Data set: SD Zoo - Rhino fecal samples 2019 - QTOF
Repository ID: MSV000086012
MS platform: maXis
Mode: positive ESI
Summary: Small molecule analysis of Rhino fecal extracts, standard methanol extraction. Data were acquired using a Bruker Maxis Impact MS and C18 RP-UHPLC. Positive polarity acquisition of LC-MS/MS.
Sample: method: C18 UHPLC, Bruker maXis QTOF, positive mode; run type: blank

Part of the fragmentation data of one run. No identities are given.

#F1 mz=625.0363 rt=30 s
mass:331.956, h:13 / mass:393.973, h:27 / mass:413.976, h:19 / mass:415.974, h:18 / mass:455.988, h:26 / mass:475.993, h:30 / mass:477.991, h:49 / mass:540.007, h:113 / mass:541.009, h:20 / mass:558.017, h:45 / mass:622.029, h:1000 / mass:623.032, h:189

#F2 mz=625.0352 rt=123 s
mass:331.957, h:13 / mass:393.971, h:32 / mass:413.977, h:18 / mass:415.972, h:17 / mass:455.988, h:21 / mass:475.995, h:27 / mass:477.990, h:46 / mass:540.006, h:117 / mass:541.013, h:19 / mass:558.017, h:45 / mass:622.029, h:1000 / mass:623.031, h:193

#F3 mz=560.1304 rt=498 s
mass:137.093, h:78 / mass:181.084, h:140 / mass:193.082, h:93 / mass:197.081, h:83 / mass:209.079, h:94 / mass:211.094, h:175 / mass:268.999, h:70 / mass:557.288, h:78 / mass:560.130, h:1000

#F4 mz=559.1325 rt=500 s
mass:123.042, h:152 / mass:179.109, h:64 / mass:181.084, h:74 / mass:193.086, h:83 / mass:197.078, h:63 / mass:209.117, h:68 / mass:237.115, h:53 / mass:251.121, h:70 / mass:252.131, h:51 / mass:253.104, h:63 / mass:294.143, h:52 / mass:303.081, h:49 / mass:311.150, h:65 / mass:369.187, h:50 / mass:559.132, h:1000

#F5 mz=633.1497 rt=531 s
mass:121.063, h:55 / mass:123.044, h:124 / mass:123.082, h:64 / mass:137.059, h:64 / mass:179.104, h:66 / mass:197.079, h:64 / mass:223.059, h:51 / mass:237.115, h:57 / mass:239.129, h:51 / mass:255.119, h:57 / mass:271.116, h:58 / mass:329.156, h:107 / mass:335.183, h:61 / mass:353.190, h:52 / mass:357.071, h:48 / mass:385.179, h:65 / mass:631.325, h:67 / mass:633.149, h:1000

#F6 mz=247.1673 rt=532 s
mass:107.059, h:82 / mass:116.969, h:45 / mass:124.087, h:1000 / mass:148.088, h:155 / mass:165.116, h:117

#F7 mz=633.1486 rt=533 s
mass:123.043, h:22 / mass:151.049, h:17 / mass:181.083, h:23 / mass:184.890, h:33 / mass:193.083, h:36 / mass:197.079, h:36 / mass:209.078, h:19 / mass:211.094, h:18 / mass:223.064, h:36 / mass:223.092, h:42 / mass:224.061, h:28 / mass:225.042, h:24 / mass:277.179, h:18 / mass:281.100, h:18 / mass:357.067, h:36 / mass:358.077, h:23 / mass:631.463, h:22 / mass:633.150, h:1000

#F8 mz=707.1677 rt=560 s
mass:121.064, h:44 / mass:137.057, h:57 / mass:181.083, h:44 / mass:183.062, h:31 / mass:184.891, h:47 / mass:189.016, h:37 / mass:193.082, h:43 / mass:195.101, h:75 / mass:211.092, h:44 / mass:237.110, h:108 / mass:255.117, h:53 / mass:285.136, h:34 / mass:295.146, h:39 / mass:300.060, h:40 / mass:311.185, h:36 / mass:323.146, h:57 / mass:325.156, h:34 / mass:341.157, h:35 / mass:343.169, h:63 / mass:350.172, h:42 / mass:353.192, h:30 / mass:357.073, h:49 / mass:363.210, h:33 / mass:369.191, h:37 / mass:381.193, h:46 / mass:386.187, h:39 / mass:703.520, h:35 / mass:707.169, h:1000

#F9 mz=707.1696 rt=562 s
mass:123.039, h:38 / mass:137.057, h:21 / mass:179.068, h:15 / mass:181.082, h:31 / mass:197.078, h:21 / mass:205.082, h:17 / mass:209.116, h:22 / mass:211.094, h:17 / mass:224.059, h:18 / mass:237.110, h:44 / mass:239.089, h:24 / mass:302.797, h:17 / mass:309.167, h:18 / mass:329.159, h:15 / mass:337.168, h:16 / mass:349.161, h:20 / mass:351.172, h:23 / mass:355.070, h:24 / mass:356.070, h:33 / mass:357.067, h:48 / mass:360.029, h:23 / mass:365.196, h:17 / mass:371.101, h:17 / mass:433.222, h:16 / mass:703.539, h:18 / mass:704.388, h:16 / mass:705.379, h:25 / mass:707.167, h:1000

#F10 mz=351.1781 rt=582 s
mass:107.084, h:63 / mass:121.063, h:101 / mass:123.042, h:110 / mass:163.072, h:85 / mass:165.090, h:56 / mass:177.088, h:98 / mass:179.068, h:149 / mass:181.087, h:74 / mass:184.892, h:67 / mass:195.101, h:92 / mass:209.081, h:119 / mass:223.093, h:128 / mass:223.134, h:65 / mass:233.115, h:108 / mass:235.095, h:647 / mass:235.134, h:58 / mass:236.097, h:60 / mass:237.108, h:358 / mass:237.145, h:65 / mass:291.159, h:103 / mass:293.102, h:69 / mass:293.138, h:1000 / mass:294.139, h:131 / mass:295.155, h:134 / mass:333.162, h:64 / mass:349.166, h:202 / mass:349.190, h:254 / mass:351.174, h:575

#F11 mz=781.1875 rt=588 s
mass:121.061, h:28 / mass:123.043, h:70 / mass:137.058, h:85 / mass:179.067, h:36 / mass:193.084, h:61 / mass:195.097, h:46 / mass:197.081, h:39 / mass:209.080, h:35 / mass:237.111, h:76 / mass:239.094, h:28 / mass:251.124, h:48 / mass:283.113, h:29 / mass:295.157, h:37 / mass:299.066, h:32 / mass:311.140, h:33 / mass:327.140, h:48 / mass:343.172, h:29 / mass:355.069, h:60 / mass:356.072, h:39 / mass:357.069, h:49 / mass:367.173, h:43 / mass:373.092, h:30 / mass:399.188, h:30 / mass:401.215, h:29 / mass:409.228, h:37 / mass:437.207, h:28 / mass:439.235, h:37 / mass:781.187, h:1000

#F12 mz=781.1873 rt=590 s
mass:123.043, h:35 / mass:137.057, h:38 / mass:165.091, h:19 / mass:181.082, h:21 / mass:195.102, h:20 / mass:197.078, h:32 / mass:209.078, h:25 / mass:237.111, h:38 / mass:255.121, h:20 / mass:283.115, h:22 / mass:299.070, h:19 / mass:311.146, h:26 / mass:329.159, h:28 / mass:355.068, h:34 / mass:356.071, h:26 / mass:357.070, h:52 / mass:358.061, h:22 / mass:359.041, h:20 / mass:381.189, h:23 / mass:383.204, h:22 / mass:385.183, h:24 / mass:423.204, h:20 / mass:431.095, h:24 / mass:437.229, h:24 / mass:441.213, h:21 / mass:485.232, h:22 / mass:779.401, h:27 / mass:781.187, h:1000

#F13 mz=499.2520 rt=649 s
mass:90.976, h:193 / mass:123.042, h:705 / mass:137.057, h:276 / mass:139.076, h:136 / mass:163.072, h:222 / mass:177.088, h:199 / mass:179.067, h:285 / mass:179.105, h:151 / mass:181.084, h:456 / mass:195.100, h:498 / mass:197.079, h:243 / mass:209.079, h:260 / mass:223.092, h:381 / mass:235.133, h:323 / mass:237.109, h:1000 / mass:251.125, h:396 / mass:253.105, h:155 / mass:253.140, h:197 / mass:265.106, h:149 / mass:293.135, h:210 / mass:295.152, h:492 / mass:309.168, h:198 / mass:311.143, h:243 / mass:367.171, h:146 / mass:369.183, h:166 / mass:497.239, h:153 / mass:497.273, h:218 / mass:499.250, h:208

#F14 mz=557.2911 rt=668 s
mass:123.042, h:739 / mass:137.056, h:428 / mass:151.073, h:164 / mass:158.962, h:274 / mass:177.088, h:199 / mass:181.084, h:680 / mass:193.084, h:277 / mass:195.097, h:354 / mass:197.081, h:352 / mass:209.079, h:400 / mass:211.093, h:193 / mass:221.115, h:163 / mass:223.094, h:285 / mass:226.951, h:173 / mass:235.130, h:283 / mass:237.109, h:1000 / mass:239.123, h:172 / mass:251.124, h:256 / mass:253.106, h:204 / mass:293.134, h:190 / mass:293.171, h:172 / mass:295.157, h:317 / mass:309.165, h:343 / mass:311.148, h:262 / mass:337.197, h:168 / mass:367.166, h:163 / mass:555.279, h:359 / mass:557.299, h:168

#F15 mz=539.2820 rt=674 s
mass:123.042, h:85 / mass:137.058, h:38 / mass:163.073, h:26 / mass:177.088, h:35 / mass:179.067, h:46 / mass:181.083, h:36 / mass:193.085, h:50 / mass:195.100, h:55 / mass:209.077, h:49 / mass:221.114, h:36 / mass:223.094, h:33 / mass:235.132, h:42 / mass:237.110, h:115 / mass:251.127, h:50 / mass:265.107, h:30 / mass:281.296, h:155 / mass:282.280, h:1000 / mass:283.284, h:203 / mass:293.135, h:36 / mass:295.119, h:26 / mass:295.151, h:78 / mass:299.306, h:231 / mass:300.308, h:31 / mass:309.166, h:26 / mass:353.190, h:40 / mass:537.260, h:33 / mass:537.295, h:42 / mass:537.535, h:30

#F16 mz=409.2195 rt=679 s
mass:123.042, h:316 / mass:137.058, h:99 / mass:177.090, h:208 / mass:179.068, h:500 / mass:179.104, h:161 / mass:180.072, h:99 / mass:181.081, h:239 / mass:191.066, h:98 / mass:193.081, h:176 / mass:195.100, h:281 / mass:197.081, h:104 / mass:205.043, h:94 / mass:209.077, h:138 / mass:221.114, h:108 / mass:223.095, h:297 / mass:235.130, h:128 / mass:237.110, h:1000 / mass:277.141, h:153 / mass:291.157, h:130 / mass:293.142, h:107 / mass:295.154, h:138 / mass:335.181, h:95 / mass:349.165, h:152 / mass:349.199, h:99 / mass:351.181, h:430 / mass:407.204, h:249 / mass:407.239, h:240 / mass:409.217, h:523

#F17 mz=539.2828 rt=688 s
mass:123.043, h:246 / mass:137.058, h:194 / mass:163.071, h:119 / mass:179.067, h:198 / mass:181.084, h:281 / mass:193.082, h:140 / mass:195.098, h:252 / mass:209.080, h:118 / mass:221.114, h:151 / mass:223.094, h:150 / mass:235.130, h:173 / mass:237.109, h:375 / mass:251.126, h:172 / mass:267.121, h:115 / mass:281.294, h:111 / mass:282.282, h:1000 / mass:283.284, h:171 / mass:293.135, h:110 / mass:293.173, h:166 / mass:295.119, h:114 / mass:295.151, h:337 / mass:299.305, h:162 / mass:351.181, h:122 / mass:353.195, h:144 / mass:365.193, h:114 / mass:537.263, h:247 / mass:537.301, h:254 / mass:539.288, h:161

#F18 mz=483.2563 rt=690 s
mass:123.042, h:649 / mass:137.056, h:198 / mass:177.088, h:146 / mass:179.068, h:317 / mass:181.084, h:532 / mass:193.080, h:191 / mass:195.100, h:393 / mass:209.080, h:260 / mass:209.115, h:156 / mass:221.113, h:194 / mass:223.095, h:280 / mass:235.128, h:329 / mass:237.110, h:1000 / mass:238.114, h:209 / mass:239.091, h:144 / mass:239.123, h:157 / mass:251.123, h:177 / mass:265.103, h:169 / mass:293.136, h:236 / mass:293.173, h:151 / mass:295.151, h:413 / mass:296.157, h:155 / mass:309.168, h:159 / mass:351.180, h:189 / mass:353.197, h:143 / mass:481.244, h:426 / mass:481.277, h:315 / mass:483.260, h:272

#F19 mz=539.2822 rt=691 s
mass:123.041, h:438 / mass:137.057, h:149 / mass:158.964, h:150 / mass:163.074, h:213 / mass:177.088, h:195 / mass:179.069, h:219 / mass:181.083, h:423 / mass:193.087, h:146 / mass:195.098, h:607 / mass:209.079, h:233 / mass:221.114, h:172 / mass:223.095, h:181 / mass:235.130, h:307 / mass:237.110, h:531 / mass:249.109, h:148 / mass:251.126, h:301 / mass:267.119, h:165 / mass:277.143, h:147 / mass:279.121, h:208 / mass:282.279, h:1000 / mass:293.133, h:145 / mass:295.151, h:354 / mass:307.151, h:200 / mass:311.148, h:162 / mass:351.173, h:144 / mass:365.192, h:145 / mass:537.256, h:265 / mass:539.276, h:173

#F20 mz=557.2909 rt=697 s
mass:90.976, h:330 / mass:123.042, h:557 / mass:137.056, h:427 / mass:158.962, h:280 / mass:179.101, h:191 / mass:181.083, h:829 / mass:183.062, h:206 / mass:193.085, h:258 / mass:195.100, h:373 / mass:197.078, h:517 / mass:209.079, h:347 / mass:223.093, h:283 / mass:235.129, h:229 / mass:237.108, h:1000 / mass:239.123, h:212 / mass:251.128, h:423 / mass:255.116, h:249 / mass:267.123, h:297 / mass:269.138, h:196 / mass:295.152, h:550 / mass:297.129, h:189 / mass:307.155, h:210 / mass:309.168, h:195 / mass:311.148, h:330 / mass:323.146, h:212 / mass:367.204, h:179 / mass:555.277, h:229 / mass:555.308, h:210

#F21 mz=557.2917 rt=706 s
mass:123.043, h:1000 / mass:132.986, h:314 / mass:137.059, h:774 / mass:158.963, h:704 / mass:179.067, h:572 / mass:181.085, h:716 / mass:193.085, h:490 / mass:195.101, h:477 / mass:197.078, h:477 / mass:207.099, h:354 / mass:209.079, h:560 / mass:209.118, h:400 / mass:221.114, h:321 / mass:223.095, h:461 / mass:226.952, h:513 / mass:235.130, h:750 / mass:237.108, h:979 / mass:239.125, h:345 / mass:251.128, h:377 / mass:253.104, h:409 / mass:253.141, h:307 / mass:265.106, h:325 / mass:267.121, h:330 / mass:295.153, h:845 / mass:311.146, h:665 / mass:383.206, h:330 / mass:555.279, h:630 / mass:557.289, h:417

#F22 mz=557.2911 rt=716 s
mass:90.977, h:407 / mass:121.065, h:295 / mass:123.041, h:587 / mass:137.056, h:384 / mass:158.964, h:497 / mass:177.090, h:314 / mass:179.069, h:513 / mass:181.084, h:1000 / mass:193.081, h:256 / mass:195.099, h:384 / mass:197.078, h:485 / mass:211.093, h:240 / mass:216.922, h:254 / mass:223.095, h:306 / mass:226.950, h:429 / mass:235.133, h:336 / mass:237.110, h:798 / mass:251.127, h:352 / mass:253.106, h:274 / mass:255.119, h:252 / mass:267.122, h:268 / mass:293.139, h:281 / mass:295.152, h:671 / mass:311.149, h:558 / mass:323.148, h:252 / mass:369.185, h:277 / mass:555.282, h:278 / mass:555.318, h:395
